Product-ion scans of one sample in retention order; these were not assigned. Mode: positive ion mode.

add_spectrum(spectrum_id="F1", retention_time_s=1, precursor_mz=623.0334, mz=[623.030, 540.007, 477.989, 558.016, 475.994, 393.973, 455.987, 413.976, 415.972, 331.955, 541.009, 351.959, 289.943, 457.982], y=[100, 88, 31, 27, 19, 17, 16, 12, 10, 9, 9, 7, 7, 6])

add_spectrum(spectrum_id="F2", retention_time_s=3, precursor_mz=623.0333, mz=[623.031, 540.006, 477.989, 558.017, 475.993, 393.971, 455.987, 413.980, 331.953, 541.011, 415.972, 351.958, 289.942, 291.937], y=[100, 82, 35, 30, 21, 16, 14, 13, 10, 10, 10, 6, 5, 5])

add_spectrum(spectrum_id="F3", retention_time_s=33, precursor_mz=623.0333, mz=[623.033, 540.006, 477.989, 558.016, 475.995, 393.972, 455.988, 415.973, 541.007, 413.977, 331.952, 351.962, 289.944, 457.984], y=[100, 85, 35, 29, 19, 19, 16, 15, 13, 12, 11, 8, 7, 6])

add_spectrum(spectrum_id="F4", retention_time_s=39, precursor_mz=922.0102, mz=[922.017, 622.033, 789.974, 337.871, 630.499, 583.661, 753.605, 739.684, 749.789], y=[100, 9, 6, 6, 4, 4, 4, 4, 3])

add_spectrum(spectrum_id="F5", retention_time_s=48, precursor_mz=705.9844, mz=[602.024, 644.022, 705.993, 622.041, 540.018, 689.999, 582.015, 688.005, 603.011, 645.011, 691.009, 254.117, 650.004, 668.021], y=[100, 29, 23, 22, 19, 18, 17, 14, 13, 12, 11, 10, 10, 10])

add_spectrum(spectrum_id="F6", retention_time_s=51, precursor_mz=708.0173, mz=[602.027, 708.018, 582.018, 705.979, 540.007, 690.001, 688.001, 603.028, 706.019, 691.998, 583.018, 669.999, 689.009, 538.013], y=[100, 59, 35, 26, 23, 21, 18, 17, 17, 10, 9, 8, 7, 6])

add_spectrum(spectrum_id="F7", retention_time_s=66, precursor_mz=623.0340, mz=[540.006, 623.032, 477.989, 558.016, 475.993, 393.971, 455.988, 415.971, 413.977, 351.959, 331.953, 541.005, 289.944, 457.983], y=[100, 95, 37, 32, 23, 22, 20, 16, 13, 13, 11, 10, 7, 6])

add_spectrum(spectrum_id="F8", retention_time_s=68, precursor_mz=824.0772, mz=[644.014, 203.052, 645.009, 204.052, 205.067, 221.061, 646.022, 202.057, 203.087, 384.710, 463.693, 447.444, 426.017, 407.657], y=[100, 65, 13, 5, 3, 2, 2, 2, 2, 2, 2, 2, 1, 1])

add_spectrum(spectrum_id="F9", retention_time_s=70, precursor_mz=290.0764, mz=[200.043, 170.032, 191.040, 177.008, 219.018, 155.029, 158.996, 127.039, 161.029, 182.030, 140.025, 170.996, 147.032, 239.043], y=[100, 97, 82, 58, 57, 53, 41, 37, 32, 30, 23, 19, 19, 18])

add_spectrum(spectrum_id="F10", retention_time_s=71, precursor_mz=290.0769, mz=[200.045, 191.038, 127.038, 155.029, 189.007, 219.017, 182.030, 146.023, 161.025, 201.053, 237.027, 164.033, 131.019, 177.009], y=[100, 80, 59, 53, 33, 31, 29, 27, 27, 23, 22, 21, 20, 20])

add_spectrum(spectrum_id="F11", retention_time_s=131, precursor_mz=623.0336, mz=[623.031, 540.006, 477.990, 558.018, 475.993, 393.970, 455.989, 413.976, 415.970, 331.953, 541.007, 351.958, 289.943, 333.950], y=[100, 95, 36, 31, 22, 21, 21, 18, 17, 12, 11, 10, 7, 6])

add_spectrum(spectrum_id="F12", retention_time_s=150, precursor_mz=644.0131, mz=[644.007, 602.020, 451.083, 300.893, 582.004, 458.332, 513.857], y=[100, 10, 5, 5, 4, 4, 3])

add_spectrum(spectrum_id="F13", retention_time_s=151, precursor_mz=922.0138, mz=[922.012, 622.033, 859.813, 678.701, 810.730, 339.873, 710.562], y=[100, 7, 5, 5, 5, 4, 4])

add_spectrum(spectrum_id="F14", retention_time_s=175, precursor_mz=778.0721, mz=[644.010, 157.047, 645.010, 545.296, 657.383, 644.650, 631.156, 306.846, 646.019, 576.719, 329.087, 610.773, 156.948, 368.054], y=[100, 20, 15, 6, 6, 6, 5, 5, 5, 5, 5, 4, 4, 4])

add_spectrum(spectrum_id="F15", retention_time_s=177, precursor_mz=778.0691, mz=[644.012, 157.047, 645.011, 646.031, 599.351, 622.034, 157.018, 112.991, 470.018, 732.746, 156.102, 582.608, 158.052], y=[100, 27, 20, 7, 6, 5, 4, 4, 4, 4, 4, 4, 4])

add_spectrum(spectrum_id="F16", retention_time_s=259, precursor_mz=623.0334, mz=[623.032, 540.005, 477.990, 558.016, 475.993, 393.971, 455.987, 413.977, 415.974, 331.954, 541.008, 351.960, 289.941, 457.984], y=[100, 96, 41, 31, 23, 22, 19, 15, 14, 12, 10, 9, 6, 5])

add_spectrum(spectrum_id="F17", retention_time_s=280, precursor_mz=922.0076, mz=[922.009, 301.141, 713.937, 253.136, 339.862, 644.990, 506.713], y=[100, 4, 4, 3, 3, 3, 3])

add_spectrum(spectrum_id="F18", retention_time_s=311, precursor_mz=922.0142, mz=[922.014, 161.020, 280.017, 211.089, 509.387, 659.718, 749.711], y=[100, 10, 5, 4, 4, 4, 4])

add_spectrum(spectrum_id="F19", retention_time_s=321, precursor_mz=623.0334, mz=[623.031, 540.007, 477.989, 558.016, 475.992, 393.971, 455.989, 413.976, 415.973, 331.954, 541.010, 351.963, 457.982, 395.967], y=[100, 93, 37, 28, 25, 24, 19, 15, 13, 12, 11, 7, 6, 6])

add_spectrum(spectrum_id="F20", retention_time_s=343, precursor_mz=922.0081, mz=[922.012, 715.705, 644.000, 634.143, 764.234, 603.673, 545.961, 598.160], y=[100, 11, 10, 8, 8, 6, 6, 5])

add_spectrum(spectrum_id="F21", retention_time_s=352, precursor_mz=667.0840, mz=[622.033, 623.034, 540.009, 477.990, 621.891, 475.984, 546.184, 624.025, 591.365, 522.747, 271.983, 470.992, 471.770, 520.011], y=[100, 11, 11, 6, 3, 3, 3, 2, 2, 2, 2, 2, 2, 2])

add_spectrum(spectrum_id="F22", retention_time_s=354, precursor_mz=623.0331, mz=[623.031, 540.007, 558.017, 477.990, 393.971, 475.994, 455.987, 415.973, 413.977, 331.954, 541.010, 351.960, 289.945, 290.927], y=[100, 90, 33, 32, 23, 22, 18, 15, 14, 12, 11, 8, 8, 5])

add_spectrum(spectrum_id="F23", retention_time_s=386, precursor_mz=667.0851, mz=[622.029, 623.030, 540.008, 624.041, 520.729, 621.942, 415.970, 580.733, 334.948, 658.997, 622.325, 555.957, 369.253, 462.044], y=[100, 18, 11, 6, 2, 2, 2, 2, 2, 2, 2, 2, 2, 2])

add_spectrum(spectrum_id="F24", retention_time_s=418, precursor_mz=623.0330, mz=[623.032, 540.007, 477.989, 558.017, 475.993, 393.969, 455.986, 413.977, 331.955, 415.971, 541.013, 351.959, 457.983, 478.990], y=[100, 89, 34, 30, 24, 19, 18, 12, 11, 11, 10, 7, 7, 6])

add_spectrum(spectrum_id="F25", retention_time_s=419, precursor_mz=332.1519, mz=[149.060, 105.034, 150.065, 225.034, 313.873, 151.065, 318.141, 160.939, 248.827, 297.881, 288.896, 267.098, 308.882, 106.036], y=[100, 40, 12, 5, 5, 5, 5, 4, 4, 4, 4, 4, 3, 3])

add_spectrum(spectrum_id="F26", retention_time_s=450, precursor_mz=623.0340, mz=[623.031, 540.006, 477.990, 558.017, 393.969, 475.994, 455.985, 413.977, 415.972, 541.009, 331.953, 351.960, 289.942, 353.954], y=[100, 82, 33, 28, 22, 20, 18, 14, 14, 12, 11, 7, 7, 6])

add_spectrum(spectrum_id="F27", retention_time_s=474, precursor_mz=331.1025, mz=[149.060, 105.034, 137.059, 150.064, 207.062, 151.040, 270.080, 300.925, 240.968, 189.043, 178.068, 318.938, 253.120, 225.082], y=[100, 24, 20, 10, 8, 6, 6, 5, 5, 5, 5, 5, 5, 4])

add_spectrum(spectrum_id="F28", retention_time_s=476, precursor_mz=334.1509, mz=[149.060, 150.063, 105.032, 137.061, 167.070, 212.038, 151.099, 177.060, 149.013, 220.982, 324.933, 174.996, 168.104, 280.064], y=[100, 33, 33, 28, 9, 5, 5, 5, 4, 4, 4, 4, 4, 4])

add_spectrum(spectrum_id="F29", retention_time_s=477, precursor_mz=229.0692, mz=[167.071, 166.946, 184.955, 168.072, 105.034, 176.929, 202.963, 148.936, 194.940, 204.947, 123.047, 168.924, 130.925, 151.042], y=[100, 23, 22, 17, 14, 12, 11, 11, 11, 11, 10, 8, 8, 7])

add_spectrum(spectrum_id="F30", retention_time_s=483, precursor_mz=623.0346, mz=[540.006, 623.031, 477.987, 558.017, 475.993, 393.970, 455.989, 413.977, 415.972, 331.954, 541.011, 351.959, 457.981, 289.944], y=[100, 98, 37, 28, 21, 19, 16, 15, 14, 12, 11, 8, 7, 7])

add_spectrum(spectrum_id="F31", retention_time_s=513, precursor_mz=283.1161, mz=[283.115, 265.140, 281.137, 266.151, 128.062, 177.092, 267.112, 236.126, 252.937, 211.979, 119.084, 251.066, 179.104, 159.124], y=[100, 46, 15, 9, 6, 6, 4, 4, 4, 4, 4, 4, 4, 4])

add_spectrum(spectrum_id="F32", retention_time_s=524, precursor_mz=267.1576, mz=[267.155, 217.087, 145.063, 190.058, 117.071, 173.059, 115.055, 193.119, 133.100, 265.139, 141.086, 160.051, 111.102, 189.089], y=[100, 22, 18, 11, 11, 10, 10, 9, 8, 7, 7, 7, 7, 6])

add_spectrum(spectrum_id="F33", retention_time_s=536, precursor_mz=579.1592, mz=[301.073, 267.157, 302.076, 299.144, 319.086, 279.085, 337.156, 309.163, 226.026, 335.139, 265.137, 191.103, 181.046, 333.137], y=[100, 38, 15, 9, 7, 7, 6, 5, 5, 5, 5, 5, 5, 5])

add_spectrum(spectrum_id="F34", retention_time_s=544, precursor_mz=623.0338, mz=[623.032, 540.006, 558.017, 477.989, 475.992, 393.969, 455.986, 541.008, 415.974, 413.977, 331.952, 351.960, 457.983, 353.952], y=[100, 93, 31, 30, 21, 17, 14, 12, 11, 10, 7, 6, 6, 5])

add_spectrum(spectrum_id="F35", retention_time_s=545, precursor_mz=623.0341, mz=[623.030, 540.006, 477.989, 558.018, 393.969, 475.993, 455.988, 331.955, 413.974, 415.970, 541.007, 351.959, 373.965, 352.945], y=[100, 83, 34, 26, 20, 19, 18, 13, 13, 10, 9, 8, 6, 5])

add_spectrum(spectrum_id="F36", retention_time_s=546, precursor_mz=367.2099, mz=[367.208, 365.195, 349.198, 365.152, 365.234, 175.039, 181.054, 167.071, 229.159, 131.087, 275.207, 183.109, 309.175, 126.983], y=[100, 33, 22, 10, 7, 5, 4, 3, 3, 3, 3, 3, 3, 3])

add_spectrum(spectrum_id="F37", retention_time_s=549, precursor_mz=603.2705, mz=[263.080, 415.164, 245.070, 416.168, 227.058, 281.089, 433.175, 264.085, 307.153, 417.168, 413.157, 181.051, 282.095, 246.071], y=[100, 98, 36, 23, 21, 11, 9, 8, 8, 4, 3, 2, 2, 2])

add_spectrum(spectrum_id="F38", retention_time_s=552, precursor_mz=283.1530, mz=[283.151, 225.091, 211.075, 107.086, 107.049, 149.055, 253.085, 105.034, 137.053, 119.085, 161.138, 182.073, 209.117, 109.062], y=[100, 24, 19, 17, 17, 15, 15, 15, 14, 13, 13, 13, 12, 11])

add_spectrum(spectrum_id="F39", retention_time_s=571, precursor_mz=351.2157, mz=[351.214, 349.201, 349.161, 153.093, 207.100, 105.069, 189.088, 123.082, 131.085, 333.203, 137.100, 307.189, 109.100, 137.064], y=[100, 20, 10, 8, 6, 4, 4, 4, 4, 4, 3, 3, 3, 3])

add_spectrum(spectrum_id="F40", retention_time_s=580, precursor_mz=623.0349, mz=[623.031, 540.006, 477.989, 558.015, 393.969, 475.992, 455.985, 413.977, 541.004, 415.969, 331.953, 351.962, 289.944, 291.941], y=[100, 79, 33, 30, 18, 15, 15, 12, 10, 9, 9, 8, 5, 4])

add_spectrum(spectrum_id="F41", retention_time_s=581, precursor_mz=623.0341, mz=[623.031, 540.007, 477.990, 558.016, 475.994, 455.983, 393.969, 415.973, 541.006, 331.957, 413.974, 289.942, 353.953, 457.979], y=[100, 76, 32, 32, 16, 16, 14, 11, 8, 7, 7, 5, 4, 4])

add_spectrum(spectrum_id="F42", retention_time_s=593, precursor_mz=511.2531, mz=[511.251, 509.280, 453.243, 205.123, 509.241, 209.121, 121.101, 267.120, 163.111, 184.071, 443.280, 125.099, 291.198, 191.145], y=[100, 6, 5, 4, 4, 4, 4, 4, 3, 3, 3, 3, 3, 3])

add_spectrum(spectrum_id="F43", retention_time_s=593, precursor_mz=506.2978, mz=[261.111, 227.128, 245.140, 471.260, 145.103, 209.115, 181.123, 301.162, 267.162, 121.099, 191.105, 111.046, 119.088, 453.254], y=[100, 54, 47, 42, 28, 28, 26, 24, 20, 19, 19, 18, 17, 17])

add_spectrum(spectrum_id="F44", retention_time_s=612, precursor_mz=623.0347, mz=[623.031, 540.008, 477.988, 558.019, 393.970, 475.995, 413.978, 455.985, 351.960, 541.004, 331.953, 415.972, 289.944, 621.321], y=[100, 94, 37, 30, 17, 16, 15, 13, 11, 11, 9, 9, 8, 7])

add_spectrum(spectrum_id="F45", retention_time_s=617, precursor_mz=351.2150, mz=[351.215, 349.197, 149.132, 182.128, 224.044, 349.158, 147.081, 349.239, 107.034, 147.119, 334.202, 305.169, 336.219, 207.103], y=[100, 25, 16, 10, 9, 9, 9, 9, 8, 8, 8, 8, 7, 7])

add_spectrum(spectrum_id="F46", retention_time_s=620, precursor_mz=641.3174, mz=[641.316, 581.291, 521.271, 461.248, 349.166, 639.345, 522.280, 582.297, 259.208, 351.210, 401.231, 341.208, 402.237, 227.129], y=[100, 70, 39, 25, 20, 19, 18, 17, 16, 15, 13, 12, 9, 7])

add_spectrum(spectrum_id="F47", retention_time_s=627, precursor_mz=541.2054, mz=[541.204, 277.103, 425.117, 321.096, 419.169, 173.077, 426.120, 278.105, 539.317, 361.232, 481.278, 421.258, 539.278, 151.109], y=[100, 35, 31, 12, 8, 8, 5, 5, 3, 3, 2, 2, 2, 2])

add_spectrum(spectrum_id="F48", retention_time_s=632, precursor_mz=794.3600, mz=[794.356, 437.193, 734.336, 292.207, 674.313, 438.200, 735.344, 119.085, 352.225, 379.209, 381.134, 293.205, 353.234, 439.194], y=[100, 78, 36, 16, 13, 12, 11, 11, 8, 6, 5, 5, 5, 4])

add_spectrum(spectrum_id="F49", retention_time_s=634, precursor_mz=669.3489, mz=[669.345, 609.323, 549.302, 489.279, 610.332, 429.260, 667.335, 550.310, 369.238, 611.336, 353.196, 490.287, 547.285, 607.306], y=[100, 48, 28, 18, 13, 8, 7, 6, 6, 5, 5, 5, 4, 4])

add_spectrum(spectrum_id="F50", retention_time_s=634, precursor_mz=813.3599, mz=[813.361, 753.338, 251.179, 437.196, 754.339, 693.310, 811.370, 311.201, 633.314, 755.355, 397.217, 694.325, 573.266, 371.214], y=[100, 31, 14, 13, 12, 11, 9, 9, 6, 5, 5, 5, 4, 4])

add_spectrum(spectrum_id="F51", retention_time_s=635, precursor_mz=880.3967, mz=[880.394, 820.372, 821.373, 760.352, 378.237, 318.218, 439.271, 822.373, 761.352, 497.268, 435.236, 169.106, 379.245, 461.253], y=[100, 23, 11, 8, 8, 6, 5, 5, 4, 4, 4, 4, 3, 3])

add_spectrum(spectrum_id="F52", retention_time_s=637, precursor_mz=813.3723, mz=[813.383, 753.362, 754.377, 633.324, 693.350, 811.369, 437.195, 754.341, 573.296, 811.476, 397.220, 311.202, 441.248, 695.367], y=[100, 32, 14, 13, 13, 10, 10, 10, 8, 8, 7, 7, 5, 5])

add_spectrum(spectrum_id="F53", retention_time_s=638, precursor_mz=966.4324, mz=[966.431, 906.427, 404.262, 344.232, 497.272, 363.234, 169.104, 907.421, 535.283, 423.252, 846.406, 467.262, 787.359, 467.347], y=[100, 14, 12, 9, 8, 8, 7, 6, 6, 6, 5, 5, 5, 5])

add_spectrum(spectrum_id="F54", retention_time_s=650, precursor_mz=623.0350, mz=[623.033, 540.005, 558.018, 477.989, 475.991, 393.970, 455.984, 541.008, 415.974, 337.107, 413.975, 289.941, 331.956, 457.983], y=[100, 73, 26, 26, 20, 18, 17, 12, 9, 9, 9, 8, 7, 5])

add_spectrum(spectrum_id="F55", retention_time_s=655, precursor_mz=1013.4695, mz=[1013.462, 953.433, 954.446, 451.288, 893.419, 1011.482, 955.447, 894.434, 697.429, 381.128, 391.271, 1009.528, 773.371, 833.389], y=[100, 20, 13, 7, 6, 6, 5, 5, 5, 4, 4, 4, 4, 3])

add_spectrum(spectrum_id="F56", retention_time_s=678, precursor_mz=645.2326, mz=[645.230, 425.120, 277.104, 523.193, 426.123, 278.108, 365.134, 524.195, 427.129, 163.075, 149.060, 261.106, 150.064, 279.110], y=[100, 33, 31, 11, 8, 4, 3, 3, 1, 1, 1, 1, 1, 1])

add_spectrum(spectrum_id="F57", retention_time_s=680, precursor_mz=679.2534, mz=[365.135, 337.104, 366.139, 338.108, 367.141, 243.097, 619.346], y=[100, 35, 19, 5, 2, 1, 1])

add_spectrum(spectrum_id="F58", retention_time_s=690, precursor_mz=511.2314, mz=[511.229, 508.332, 509.336, 233.077, 389.189, 261.114, 390.200, 119.085, 448.268, 109.105, 177.126, 301.139, 508.278, 449.289], y=[100, 53, 37, 19, 19, 10, 7, 7, 7, 7, 7, 6, 6, 6])

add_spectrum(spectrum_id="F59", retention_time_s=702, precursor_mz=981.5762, mz=[981.575, 979.556, 921.553, 978.550, 919.537, 922.551, 977.548, 861.535, 920.539, 923.574, 859.520, 801.512, 479.419, 802.515], y=[100, 38, 11, 10, 9, 8, 6, 5, 4, 3, 3, 3, 2, 2])

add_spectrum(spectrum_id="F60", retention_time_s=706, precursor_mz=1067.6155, mz=[1067.611, 1065.594, 1007.589, 1064.591, 1008.596, 1005.579, 1063.593, 1006.580, 947.568, 945.551, 1009.589, 135.120, 626.477, 505.436], y=[100, 35, 10, 6, 6, 5, 5, 4, 3, 2, 2, 2, 2, 1])

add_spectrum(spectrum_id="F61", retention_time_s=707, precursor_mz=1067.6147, mz=[1067.610, 1065.595, 1007.595, 1008.599, 1064.594, 1009.591, 1005.584, 1063.590, 945.562, 947.582, 1006.577, 565.461, 566.466, 948.583], y=[100, 33, 8, 6, 4, 4, 3, 3, 2, 2, 2, 2, 2, 1])

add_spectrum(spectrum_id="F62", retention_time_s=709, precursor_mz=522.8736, mz=[521.343, 461.322, 463.336, 389.247, 401.300, 463.299, 403.315, 447.294, 117.090, 520.335, 505.333, 175.132, 464.347, 233.078], y=[100, 38, 25, 19, 19, 17, 16, 15, 15, 14, 13, 11, 10, 9])

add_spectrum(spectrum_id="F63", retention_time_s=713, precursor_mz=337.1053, mz=[337.105, 121.101, 266.181, 335.338, 280.278, 175.136, 228.020, 95.084, 193.082, 150.058, 139.003, 136.169, 185.051, 265.712], y=[100, 15, 11, 10, 9, 9, 9, 9, 8, 8, 8, 7, 7, 7])

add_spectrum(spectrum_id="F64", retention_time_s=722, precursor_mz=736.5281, mz=[736.527, 675.406, 733.501, 615.385, 734.513, 555.368, 617.406, 676.415, 677.421, 557.381, 678.422, 616.397, 495.347], y=[100, 9, 5, 5, 4, 4, 4, 3, 3, 2, 2, 1, 1])

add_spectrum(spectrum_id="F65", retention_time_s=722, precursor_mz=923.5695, mz=[923.567, 921.555, 863.547, 861.533, 864.552, 803.529, 920.542, 862.536, 801.512, 865.556, 804.531, 743.508, 919.540, 802.514], y=[100, 38, 18, 10, 10, 8, 5, 5, 4, 3, 3, 3, 3, 3])

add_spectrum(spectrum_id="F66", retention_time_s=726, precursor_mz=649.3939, mz=[337.104, 649.392, 589.369, 529.348, 338.107, 647.422, 591.386, 590.372, 531.359, 469.327, 530.350, 365.144, 532.371, 470.331], y=[100, 80, 32, 20, 19, 12, 10, 9, 8, 7, 7, 5, 4, 3])

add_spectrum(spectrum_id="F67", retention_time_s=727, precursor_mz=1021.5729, mz=[1021.569, 962.561, 961.544, 963.567, 1019.622, 901.528, 964.564, 175.149, 1017.592, 520.422, 902.526, 841.494, 275.192, 781.492], y=[100, 8, 8, 4, 4, 3, 3, 3, 2, 2, 2, 2, 2, 2])

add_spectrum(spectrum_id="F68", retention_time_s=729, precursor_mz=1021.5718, mz=[1021.570, 961.549, 962.549, 963.562, 1019.632, 1019.578, 519.417, 901.544, 841.519, 145.101, 1017.695, 1018.615, 842.512, 639.448], y=[100, 13, 7, 5, 5, 4, 4, 3, 3, 2, 2, 2, 2, 2])

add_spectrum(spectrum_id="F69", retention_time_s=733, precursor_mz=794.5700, mz=[794.569, 792.502, 791.506, 791.571], y=[100, 2, 2, 2])

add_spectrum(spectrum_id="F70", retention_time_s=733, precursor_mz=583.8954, mz=[583.895, 389.251, 447.291, 505.335, 175.133, 581.371, 117.092, 331.208, 563.382, 371.240, 255.157, 448.293, 313.196, 233.179], y=[100, 17, 11, 9, 8, 7, 7, 6, 5, 4, 4, 4, 4, 3])

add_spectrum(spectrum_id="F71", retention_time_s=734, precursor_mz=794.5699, mz=[794.567, 791.495, 792.495], y=[100, 2, 2])

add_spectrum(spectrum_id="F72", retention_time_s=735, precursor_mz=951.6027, mz=[951.599, 949.583, 891.575, 889.563, 831.559, 948.573, 947.569, 892.572, 830.546, 829.561, 771.538, 890.569, 832.578, 887.549], y=[100, 47, 17, 10, 8, 7, 7, 6, 5, 4, 3, 3, 3, 3])

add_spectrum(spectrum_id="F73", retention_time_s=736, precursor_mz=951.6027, mz=[951.599, 949.583, 891.575, 892.580, 889.564, 948.564, 831.556, 947.574, 890.575, 830.544, 771.541, 829.543, 769.530, 893.571], y=[100, 49, 16, 11, 10, 9, 8, 7, 5, 5, 4, 3, 3, 2])

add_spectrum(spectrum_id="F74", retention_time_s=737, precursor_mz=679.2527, mz=[365.136, 337.104, 677.423, 366.138, 617.400, 338.106, 557.382, 497.367, 619.416, 559.397, 618.408, 367.142, 558.390, 676.434], y=[100, 41, 35, 20, 13, 10, 7, 5, 4, 4, 4, 3, 3, 2])

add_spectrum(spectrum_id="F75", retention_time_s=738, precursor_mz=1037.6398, mz=[1037.637, 1035.638, 977.610, 1033.614, 917.594, 979.630, 975.604, 978.620, 1034.602, 976.583, 1035.732, 977.692, 1035.485, 535.484], y=[100, 33, 15, 8, 6, 6, 6, 5, 4, 4, 4, 4, 3, 3])

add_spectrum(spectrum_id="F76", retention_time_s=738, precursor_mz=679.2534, mz=[365.137, 677.425, 337.106, 366.140, 617.404, 619.422, 338.110, 557.384, 497.360, 618.417, 367.146, 676.421, 558.385, 620.423], y=[100, 47, 37, 24, 14, 9, 9, 7, 5, 5, 4, 3, 3, 2])

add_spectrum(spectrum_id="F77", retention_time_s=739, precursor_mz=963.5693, mz=[963.571, 903.541, 905.588, 843.510, 904.549, 961.591, 141.069, 113.060, 523.448, 959.586, 960.521, 844.519, 844.560, 783.525], y=[100, 15, 7, 7, 6, 4, 3, 3, 3, 3, 3, 3, 2, 2])

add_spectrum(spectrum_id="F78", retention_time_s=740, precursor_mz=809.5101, mz=[809.501, 807.484, 749.469, 750.478, 689.454, 690.458, 747.458, 629.433, 751.492, 630.451, 806.496, 569.423, 747.417, 175.143], y=[100, 28, 26, 19, 15, 8, 7, 5, 5, 5, 5, 4, 4, 3])

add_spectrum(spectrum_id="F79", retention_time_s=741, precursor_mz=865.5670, mz=[865.556, 863.549, 805.542, 803.528, 806.541, 745.512, 804.541, 862.534, 743.502, 746.524, 685.481, 807.534, 802.508, 861.536], y=[100, 41, 25, 11, 10, 10, 6, 6, 6, 5, 5, 4, 3, 3])

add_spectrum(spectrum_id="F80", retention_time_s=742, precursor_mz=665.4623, mz=[665.456, 663.442, 605.436, 603.423, 545.413, 543.399, 604.426, 544.404, 606.447, 485.389, 337.103, 483.374, 662.423, 607.424], y=[100, 76, 39, 33, 29, 16, 13, 11, 10, 10, 8, 8, 8, 5])

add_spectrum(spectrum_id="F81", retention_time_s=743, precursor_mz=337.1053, mz=[337.101, 224.127, 225.132, 278.183, 152.103, 209.077, 145.105, 249.153, 122.062, 230.112, 291.233, 123.111, 335.220, 323.241], y=[100, 31, 11, 9, 8, 5, 5, 5, 5, 5, 5, 5, 5, 5])

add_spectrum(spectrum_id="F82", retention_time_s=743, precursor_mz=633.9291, mz=[133.086, 632.417, 177.112, 166.089, 377.214, 577.409, 631.440, 333.186, 633.924, 144.073, 265.165, 210.116, 188.102, 285.280], y=[100, 77, 54, 36, 25, 24, 20, 18, 18, 18, 17, 15, 14, 14])

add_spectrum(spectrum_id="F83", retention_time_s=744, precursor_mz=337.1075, mz=[224.127, 225.130, 195.089, 152.107, 150.091, 194.081, 196.089, 165.089, 226.125], y=[100, 12, 5, 4, 4, 2, 2, 1, 1])

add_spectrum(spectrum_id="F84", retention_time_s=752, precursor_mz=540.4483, mz=[282.280, 538.342, 538.837, 283.268, 133.089, 177.110, 299.302, 281.292, 523.359, 239.150, 236.128, 327.200, 264.119, 197.223], y=[100, 70, 51, 46, 22, 21, 18, 18, 13, 11, 10, 10, 9, 9])

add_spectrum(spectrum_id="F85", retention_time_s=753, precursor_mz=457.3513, mz=[457.350, 455.353, 177.164, 259.246], y=[100, 2, 1, 1])

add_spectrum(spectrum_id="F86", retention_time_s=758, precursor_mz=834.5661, mz=[834.561, 310.282, 309.276, 311.285, 777.517], y=[100, 5, 4, 2, 1])

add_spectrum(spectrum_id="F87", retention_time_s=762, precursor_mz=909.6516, mz=[909.648, 905.563, 907.575, 906.563, 906.620, 846.547, 173.154, 906.693, 847.559, 905.687, 845.538, 174.159, 115.115, 787.532], y=[100, 3, 3, 3, 3, 1, 1, 1, 1, 1, 1, 1, 1, 1])

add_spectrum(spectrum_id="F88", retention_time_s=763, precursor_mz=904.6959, mz=[173.154, 904.691, 115.113, 901.631, 902.137, 231.195, 902.641, 117.093, 845.538, 903.147, 560.394, 174.160, 175.131, 233.176], y=[100, 65, 44, 39, 32, 22, 21, 21, 14, 13, 10, 8, 8, 8])

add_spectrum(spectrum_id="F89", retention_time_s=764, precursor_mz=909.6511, mz=[909.647, 907.573, 905.559, 906.573, 846.543, 786.527, 847.549, 907.684, 906.701, 906.504, 232.200, 785.512, 845.538, 545.336], y=[100, 11, 9, 9, 2, 2, 2, 2, 2, 1, 1, 1, 1, 1])

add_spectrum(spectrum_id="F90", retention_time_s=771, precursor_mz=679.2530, mz=[365.135, 337.104, 366.141, 283.263, 677.428, 495.263, 338.109, 617.396, 551.325, 607.391, 367.146, 557.387, 133.088, 676.460], y=[100, 48, 18, 15, 15, 9, 6, 6, 5, 4, 4, 3, 3, 3])

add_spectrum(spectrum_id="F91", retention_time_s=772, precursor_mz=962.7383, mz=[173.153, 962.734, 959.622, 115.112, 231.191, 960.633, 117.092, 174.156, 309.276, 175.132, 232.197, 945.717, 233.171, 477.345], y=[100, 49, 33, 31, 30, 24, 15, 13, 12, 10, 8, 8, 7, 7])

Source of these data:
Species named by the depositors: Colostethus panamansis
MS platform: maXis
This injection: extract: ethyl acetate; medium: R2A broth; setting: ventral skin
Project: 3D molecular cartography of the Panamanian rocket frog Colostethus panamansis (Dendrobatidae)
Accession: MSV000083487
